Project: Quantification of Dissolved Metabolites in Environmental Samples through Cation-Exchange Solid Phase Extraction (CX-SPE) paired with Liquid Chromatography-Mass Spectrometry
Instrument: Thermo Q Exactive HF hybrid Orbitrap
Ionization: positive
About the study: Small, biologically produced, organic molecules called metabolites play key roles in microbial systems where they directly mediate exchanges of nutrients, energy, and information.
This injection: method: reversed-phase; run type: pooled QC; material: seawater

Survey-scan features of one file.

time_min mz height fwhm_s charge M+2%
0.62 131.534 6.6e5 2 - -
0.63 101.053 6.0e5 1 - -
0.63 104.507 5.9e5 1 - -
0.63 223.929 5.8e5 1 - -
0.63 184.986 4.9e5 1 - -
0.63 339.069 4.6e5 1 - -
0.63 174.025 4.4e5 1 - -
0.63 116.071 4.4e5 2 - -
0.63 216.094 2.9e5 2 - -
0.63 260.936 7.1e5 1 - -
0.63 169.960 6.3e5 1 - -
0.63 159.932 5.3e5 1 - -
0.64 286.931 5.0e5 2 - -
0.64 136.001 2.7e5 1 - -
0.64 200.962 7.3e5 2 - -
0.64 157.939 6.2e5 2 - -
0.64 174.871 5.7e5 2 - -
0.64 298.928 4.4e5 2 - -
0.64 186.933 4.4e5 2 - -
0.64 324.928 4.3e5 1 - -
0.64 159.936 3.9e5 2 - -
0.64 326.924 3.7e5 1 - -
0.64 290.884 3.5e5 1 - -
0.64 350.840 3.4e5 1 - -
0.64 292.881 2.3e5 1 - -
0.64 380.803 2.3e5 1 - -
0.64 264.886 2.2e5 1 - -
0.64 152.983 2.1e5 1 - -
0.64 384.882 2.1e5 1 - -
0.64 196.007 1.7e5 1 - -
0.65 215.897 7.2e5 2 - -
0.65 275.853 7.0e5 2 - -
0.65 232.829 7.0e5 2 - -
0.65 176.868 5.7e5 2 - -
0.65 173.916 4.9e5 2 - -
0.65 273.856 4.5e5 2 - -
0.65 231.875 4.4e5 2 - -
0.65 248.807 4.1e5 2 - -
0.65 277.850 3.7e5 2 - -
0.65 214.943 3.5e5 2 - -
